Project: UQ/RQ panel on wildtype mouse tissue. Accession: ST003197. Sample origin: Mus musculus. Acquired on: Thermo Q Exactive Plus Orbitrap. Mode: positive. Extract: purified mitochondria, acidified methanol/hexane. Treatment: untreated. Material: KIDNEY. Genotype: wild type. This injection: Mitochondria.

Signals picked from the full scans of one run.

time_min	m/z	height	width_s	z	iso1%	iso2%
8.39	871.720	4.0e4	2	-	-	-
8.41	808.485	1.7e5	1	-	-	-
8.41	681.486	1.0e5	111	-	-	-
8.41	869.737	5.2e4	4	-	-	-
8.42	610.633	6.7e4	26	1	38	-
8.42	829.551	5.6e4	53	-	-	-
8.44	871.724	4.0e4	12	-	-	-
8.44	789.504	3.5e4	81	-	-	-
8.44	879.615	4.1e4	1	1	84	35
8.44	924.761	3.5e4	8	-	-	-
8.45	809.468	9.6e4	40	-	-	-
8.46	816.611	3.9e4	21	-	-	-
8.47	837.619	3.6e4	59	-	-	-
8.47	769.557	3.5e4	38	-	-	-
8.48	817.451	5.7e4	21	-	-	-
8.48	773.428	4.0e4	5	-	-	-
8.49	808.460	1.7e5	3	-	-	-
8.49	919.710	4.8e4	5	-	-	-
8.50	920.698	3.8e4	14	-	-	-
8.50	921.725	5.9e4	20	1	66	-
8.50	869.707	4.3e4	2	-	-	-
8.51	685.399	7.6e4	1	-	-	-
8.54	610.617	5.4e4	2	-	-	-
8.54	774.554	5.0e4	24	-	-	-
8.54	893.702	4.3e4	2	-	-	-
8.54	746.557	3.7e4	2	-	-	-
8.55	686.389	4.2e4	18	-	-	-
8.56	816.605	4.0e4	6	-	-	-
8.57	817.450	4.3e4	12	-	-	-
8.58	907.260	1.0e5	15	-	-	-
8.58	909.266	5.6e4	14	1	47	-
8.58	808.486	1.6e5	3	-	-	-
8.58	746.574	4.4e4	5	-	-	-
8.59	936.812	9.9e4	13	-	-	-
8.59	908.261	9.4e4	15	-	-	-
8.59	809.467	7.9e4	4	-	-	-
8.59	804.571	5.7e4	42	-	-	-
8.59	906.260	1.2e5	14	-	-	-
8.59	642.512	4.4e4	129	1	42	-
8.59	911.815	3.7e4	2	-	-	-
8.60	935.806	1.5e5	13	-	-	-
8.60	930.851	1.5e5	11	1	67	-
8.61	952.784	9.3e4	12	1	54	-
8.61	600.471	5.5e4	182	-	-	-
8.61	610.634	5.0e4	3	-	-	-
8.62	730.423	4.3e4	29	-	-	-
8.62	951.781	1.6e5	11	-	-	-
8.62	685.390	1.3e5	22	-	-	-
8.62	923.759	4.0e4	7	-	-	-
8.62	730.559	3.6e4	18	-	-	-
8.63	854.576	3.9e4	81	-	-	-
8.63	932.865	5.8e4	17	1	45	-
8.64	810.575	3.5e4	3	-	-	-
8.65	746.573	4.5e4	19	-	-	-
8.69	601.449	3.5e4	2	-	-	-
8.70	967.755	3.8e4	12	1	79	-
8.70	770.495	3.6e4	16	-	-	-
8.71	906.848	8.8e4	20	-	-	-
8.71	650.641	4.5e4	57	-	-	-
8.72	809.466	7.4e4	7	-	-	-
8.73	628.504	5.8e4	1	-	-	-
8.74	836.628	5.6e4	121	-	-	-
8.74	614.488	4.3e4	76	-	-	-
8.74	879.828	5.0e4	3	-	-	-
8.75	804.582	4.4e4	1	-	-	-
8.77	685.391	1.0e5	5	-	-	-
8.77	817.450	4.2e4	3	-	-	-
8.78	810.579	3.7e4	6	-	-	-
8.79	885.800	3.5e4	6	-	-	-
8.81	911.816	4.4e4	6	-	-	-
8.83	880.836	3.5e4	3	-	-	-
8.83	885.793	4.7e4	9	-	-	-
8.85	884.781	1.3e5	14	-	-	-
8.85	817.474	3.7e4	4	-	-	-
8.86	879.823	1.1e5	16	-	-	-
8.87	880.835	3.8e4	2	-	-	-
8.88	880.823	4.0e4	5	-	-	-
8.89	941.726	3.6e4	13	-	-	-
8.89	922.727	3.5e4	13	-	-	-
8.90	746.575	4.3e4	8	-	-	-
8.90	642.373	5.4e4	81	-	-	-
8.94	921.723	5.8e4	51	-	-	-
8.96	817.474	4.5e4	1	-	-	-
8.96	833.584	4.2e4	14	-	-	-
8.97	730.560	3.6e4	7	-	-	-
8.98	685.389	1.4e5	51	-	-	-
8.99	610.616	5.3e4	25	-	-	-
9.00	836.613	4.5e4	1	-	-	-
9.00	817.449	4.5e4	10	-	-	-
9.04	616.463	5.1e4	284	-	-	-
9.04	658.511	4.0e4	40	-	-	-
9.05	897.723	5.6e4	2	-	-	-
9.05	879.830	4.7e4	1	-	-	-
9.05	923.759	4.5e4	19	1	50	-
9.05	919.711	4.0e4	16	-	-	-
9.05	922.725	4.0e4	7	-	-	-
9.05	686.390	5.0e4	31	1	34	-
9.05	730.423	4.0e4	10	-	-	-
9.05	610.635	6.4e4	6	-	-	-
9.05	769.556	3.7e4	27	-	-	-
9.07	817.450	4.2e4	2	-	-	-
9.08	836.612	5.3e4	5	-	-	-
9.08	879.833	3.5e4	6	-	-	-
9.11	610.618	6.7e4	26	-	-	-
9.12	830.556	3.8e4	13	-	-	-
9.12	833.588	4.0e4	3	-	-	-
9.14	794.521	5.0e4	2	-	-	-
9.17	919.702	3.8e4	5	-	-	-
9.17	923.759	3.7e4	6	-	-	-
9.17	817.449	4.9e4	9	-	-	-
9.17	730.422	4.3e4	6	-	-	-
9.18	638.615	4.3e4	7	-	-	-
9.19	893.459	5.8e4	26	-	-	-
9.19	816.603	5.3e4	38	-	-	-
9.19	833.582	4.0e4	5	-	-	-
9.20	896.725	3.8e4	2	-	-	-
9.24	640.591	7.8e4	45	1	52	-
9.24	628.499	6.3e4	46	1	33	-
9.24	804.571	6.2e4	33	1	58	-
9.25	922.725	3.8e4	11	-	-	-
9.26	833.590	3.8e4	2	-	-	-
9.27	730.422	4.4e4	28	-	-	-
9.29	639.605	3.5e4	5	-	-	-
9.30	724.525	3.4e4	2	-	-	-
9.30	669.624	8.0e4	33	-	-	-
9.31	833.578	3.9e4	2	-	-	-
9.31	784.483	4.6e4	18	-	-	-
9.31	896.720	5.0e4	24	-	-	-
9.31	817.447	4.7e4	4	-	-	-
9.31	773.433	4.0e4	5	-	-	-
9.31	612.609	3.5e4	12	-	-	-
9.34	893.692	5.1e4	16	-	-	-
9.34	879.625	4.3e4	9	-	-	-
9.34	639.606	4.0e4	4	-	-	-
9.34	817.471	4.0e4	2	-	-	-
9.35	697.655	8.1e4	14	1	25	-
9.35	880.626	3.7e4	1	-	-	-
9.36	696.651	1.6e5	15	-	-	-
9.36	784.462	5.2e4	4	-	-	-
9.36	666.637	7.6e4	16	-	-	-
9.36	919.699	3.7e4	3	-	-	-
9.37	639.616	3.5e4	3	-	-	-
9.37	667.642	3.9e4	13	-	-	-
9.39	809.467	1.0e5	40	-	-	-
9.39	784.486	4.8e4	1	-	-	-
9.41	686.390	4.0e4	8	-	-	-
9.42	833.592	3.8e4	5	-	-	-
9.42	794.505	4.3e4	1	-	-	-
9.43	817.472	4.2e4	2	-	-	-
9.43	604.526	3.6e4	25	-	-	-
9.44	817.606	3.6e4	2	-	-	-
9.44	601.449	3.5e4	7	1	43	-
9.45	830.557	3.9e4	14	1	49	-
9.45	784.463	5.8e4	4	-	-	-
9.45	850.462	3.9e4	38	-	-	-
9.46	833.584	4.0e4	5	-	-	-
9.46	830.565	3.9e4	1	-	-	-
9.47	610.635	6.8e4	2	-	-	-
9.47	784.485	5.2e4	3	-	-	-
9.48	919.692	3.5e4	3	-	-	-
9.48	817.446	4.2e4	3	-	-	-
9.48	794.507	4.7e4	2	-	-	-
9.49	612.610	4.2e4	14	-	-	-
9.51	610.618	6.8e4	4	-	-	-
9.51	794.518	5.3e4	4	-	-	-
9.53	922.719	4.2e4	2	-	-	-
9.56	773.433	4.2e4	8	-	-	-
9.56	919.709	3.7e4	3	-	-	-
9.56	610.635	6.9e4	2	-	-	-
9.56	805.573	3.5e4	3	-	-	-
9.56	836.498	3.6e4	40	-	-	-
9.57	730.545	3.5e4	1	-	-	-
9.58	610.618	5.5e4	1	-	-	-
9.60	686.537	3.6e4	7	-	-	-
9.61	809.463	8.5e4	2	-	-	-
9.61	794.514	5.1e4	6	-	-	-
9.62	642.373	4.4e4	13	-	-	-
9.62	919.703	4.3e4	7	-	-	-
9.62	817.469	3.7e4	6	-	-	-
9.62	893.696	5.9e4	7	-	-	-
9.62	896.720	4.6e4	12	-	-	-
9.63	894.469	3.6e4	2	-	-	-
9.65	836.613	6.6e4	33	-	-	-
9.65	794.509	5.2e4	2	-	-	-
9.65	833.580	4.4e4	1	-	-	-
9.65	686.391	4.2e4	12	-	-	-
9.67	892.458	4.6e4	42	-	-	-
9.67	610.618	6.4e4	3	-	-	-
9.67	625.308	3.9e4	2	-	-	-
9.68	615.579	1.1e5	56	1	52	-
9.68	810.501	7.1e4	8	1	43	-
9.68	606.361	6.2e4	1	-	-	-
9.68	601.441	3.9e4	6	2	54	-
9.68	892.445	3.9e4	1	-	-	-
9.68	880.615	3.8e4	19	-	-	-
9.68	905.402	7.6e4	2	1	67	55
9.68	879.396	7.1e4	1	1	68	64
9.68	604.349	6.3e4	1	1	25	-
9.68	831.581	5.4e4	2	-	-	-
9.68	650.397	5.2e4	2	-	-	-
